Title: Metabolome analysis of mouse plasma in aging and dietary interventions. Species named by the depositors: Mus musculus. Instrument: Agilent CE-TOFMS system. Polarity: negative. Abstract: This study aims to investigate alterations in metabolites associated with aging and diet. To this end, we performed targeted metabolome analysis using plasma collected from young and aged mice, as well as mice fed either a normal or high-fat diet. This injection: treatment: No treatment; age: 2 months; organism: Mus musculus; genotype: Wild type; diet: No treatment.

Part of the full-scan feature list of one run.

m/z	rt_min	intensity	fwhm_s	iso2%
194.994	2.22	2.3e3	5	-
60.210	2.23	6.6e3	5	-
118.964	2.23	1.7e3	6	-
60.161	2.24	7.1e3	5	-
58.611	2.24	3.7e3	7	-
92.380	2.24	2.7e3	5	-
118.971	2.24	1.8e3	6	-
118.932	2.24	1.7e3	7	-
62.144	2.24	1.3e3	5	-
119.974	2.25	6.5e3	4	-
120.919	2.25	2.5e3	5	-
118.438	2.25	2.0e3	7	-
61.445	2.25	1.8e3	9	-
60.166	2.26	6.9e3	16	-
61.171	2.26	2.4e3	4	-
61.705	2.26	1.7e3	5	-
117.910	2.26	1.4e3	6	-
58.686	2.27	4.1e3	5	-
77.022	2.27	1.6e3	12	-
92.291	2.31	3.7e3	5	-
120.817	2.31	3.0e3	5	-
86.002	2.31	1.7e3	43	-
121.739	2.31	1.5e3	9	-
58.811	2.32	4.2e3	7	-
61.646	2.32	1.6e3	9	-
66.000	2.32	1.4e3	42	-
92.693	2.33	1.4e3	5	-
60.202	2.34	6.7e3	12	-
123.993	2.34	2.2e3	15	-
61.778	2.34	1.5e3	5	-
89.024	2.34	1.4e3	5	-
92.245	2.35	4.3e3	3	-
92.346	2.35	3.0e3	10	-
134.043	2.35	2.8e3	132	-
118.122	2.36	2.0e3	7	-
94.992	2.36	1.6e3	10	-
60.681	2.37	3.2e3	5	-
119.987	2.39	6.1e3	6	-
120.734	2.39	3.0e3	6	-
118.116	2.40	1.9e3	5	-
92.363	2.41	2.9e3	7	-
61.335	2.41	2.0e3	5	-
58.873	2.42	4.4e3	11	-
58.820	2.42	4.3e3	4	-
119.949	2.44	6.7e3	4	-
120.446	2.44	4.1e3	5	-
118.476	2.44	1.9e3	5	-
61.874	2.45	1.4e3	5	-
60.229	2.46	6.1e3	6	-
58.941	2.47	4.7e3	7	-
58.842	2.47	4.3e3	5	-
123.989	2.47	2.2e3	11	-
61.258	2.49	2.2e3	6	-
61.376	2.50	1.9e3	5	-
124.036	2.51	3.5e3	31	-
118.679	2.51	1.8e3	7	-
118.691	2.52	1.8e3	6	-
58.909	2.53	4.2e3	5	-
60.727	2.53	3.1e3	5	-
120.797	2.54	3.0e3	5	-
92.469	2.54	2.3e3	3	-
118.261	2.54	2.2e3	9	-
118.451	2.54	1.9e3	5	-
62.031	2.55	2.6e3	5	-
61.116	2.55	2.6e3	5	-
118.970	2.55	1.6e3	6	-
94.992	2.55	1.4e3	7	-
58.971	2.56	4.3e3	7	-
106.025	2.56	2.3e3	32	-
60.184	2.57	6.8e3	5	-
118.153	2.57	2.1e3	7	-
58.864	2.59	4.0e3	4	-
120.727	2.60	2.9e3	3	-
118.641	2.61	1.9e3	7	-
60.138	2.62	8.5e3	8	-
58.775	2.62	4.1e3	7	-
60.364	2.63	5.0e3	7	-
58.909	2.63	4.1e3	11	-
120.510	2.63	4.0e3	4	-
60.437	2.65	4.4e3	7	-
120.414	2.65	4.3e3	7	-
121.521	2.65	1.7e3	7	-
121.329	2.66	2.1e3	9	-
121.233	2.67	2.1e3	5	-
77.999	2.69	4.5e3	7	-
58.937	2.69	4.4e3	8	-
121.136	2.69	2.8e3	5	-
682.020	2.69	1.7e3	28	-
61.764	2.71	1.5e3	5	-
106.021	2.72	2.1e3	5	-
61.691	2.72	1.5e3	5	-
61.915	2.72	1.4e3	8	-
123.993	2.73	2.0e3	13	-
89.024	2.73	1.4e3	6	-
121.649	2.74	1.5e3	4	-
60.541	2.76	3.9e3	5	-
61.892	2.76	1.3e3	5	-
60.184	2.77	6.5e3	5	-
77.022	2.77	1.6e3	19	-
58.793	2.80	4.1e3	5	-
118.932	2.80	1.9e3	6	-
120.728	2.81	2.9e3	3	-
123.989	2.81	2.2e3	7	-
61.604	2.81	1.7e3	6	-
62.103	2.81	1.3e3	8	-
61.399	2.82	1.8e3	5	-
61.783	2.82	1.4e3	5	-
58.833	2.83	4.3e3	7	-
92.246	2.84	4.0e3	20	-
60.654	2.84	3.3e3	4	-
61.116	2.84	2.9e3	3	-
119.853	2.86	8.1e3	5	-
92.269	2.88	4.0e3	12	-
60.414	2.89	4.4e3	5	-
58.615	2.89	3.6e3	7	-
60.744	2.89	3.0e3	7	-
120.510	2.90	4.0e3	5	-
60.184	2.91	6.7e3	9	-
120.459	2.91	4.2e3	4	-
118.349	2.91	2.0e3	6	-
121.701	2.91	1.4e3	3	-
62.066	2.91	1.4e3	9	-
120.625	2.92	3.5e3	7	-
92.313	2.92	3.4e3	7	-
65.998	2.92	1.3e3	6	-
92.570	2.93	1.9e3	5	-
94.991	2.93	1.7e3	29	-
77.996	2.94	4.7e3	118	-
62.031	2.94	2.4e3	9	-
94.996	2.94	1.4e3	9	-
61.787	2.94	1.4e3	4	-
121.932	2.94	1.4e3	3	-
73.031	2.95	1.3e3	49	-
60.166	2.96	6.8e3	4	-
118.381	2.96	2.0e3	6	-
89.027	2.96	1.4e3	7	-
58.669	2.99	3.8e3	4	-
61.691	2.99	1.6e3	5	-
121.444	3.00	1.8e3	3	-
92.694	3.00	1.4e3	6	-
62.176	3.01	1.3e3	7	-
92.224	3.02	4.3e3	5	-
61.094	3.02	3.0e3	9	-
118.261	3.02	2.0e3	5	-
120.172	3.03	7.6e3	11	-
118.932	3.03	1.8e3	17	-
118.736	3.03	1.7e3	5	-
61.554	3.03	1.6e3	5	-
194.988	3.04	2.2e3	49	-
121.303	3.04	2.2e3	7	-
118.134	3.04	1.8e3	4	-
106.021	3.06	2.0e3	5	-
682.030	3.06	1.6e3	11	-
60.785	3.09	2.9e3	7	-
61.135	3.09	2.5e3	6	-
123.993	3.09	1.9e3	20	-
77.022	3.09	1.4e3	8	-
120.536	3.10	3.6e3	4	-
61.089	3.10	3.0e3	4	-
124.039	3.13	3.2e3	5	-
60.926	3.13	2.6e3	5	-
120.938	3.13	2.5e3	4	-
92.313	3.15	3.3e3	7	-
60.681	3.16	3.3e3	7	-
92.503	3.16	2.0e3	8	-
119.987	3.18	6.1e3	5	-
92.196	3.20	4.8e3	5	-
121.483	3.20	1.7e3	5	-
118.470	3.21	2.0e3	8	-
682.021	3.23	1.5e3	13	-
61.262	3.24	2.3e3	7	-
118.869	3.24	1.7e3	6	-
61.632	3.24	1.7e3	5	-
61.376	3.25	2.0e3	7	-
61.399	3.26	1.9e3	9	-
61.746	3.26	1.6e3	7	-
120.663	3.28	3.3e3	5	-
121.143	3.28	2.7e3	3	-
118.927	3.28	1.8e3	7	-
118.786	3.28	1.7e3	7	-
682.023	3.28	1.5e3	25	-
121.181	3.30	2.4e3	5	-
118.958	3.30	1.8e3	4	-
58.624	3.31	3.8e3	7	-
89.025	3.32	1.4e3	18	-
94.995	3.32	1.3e3	7	-
124.039	3.33	3.3e3	7	-
118.526	3.35	1.8e3	3	-
118.046	3.37	1.9e3	7	-
121.803	3.37	1.4e3	6	-
92.694	3.37	1.3e3	6	-
60.645	3.38	3.6e3	11	-
61.135	3.38	2.5e3	5	-
61.495	3.39	1.7e3	6	-
91.037	3.40	3.4e3	6	-
106.025	3.40	2.0e3	14	-
118.691	3.40	1.7e3	3	-
120.861	3.41	2.7e3	7	-
120.523	3.42	4.0e3	5	-
120.817	3.42	2.8e3	5	-
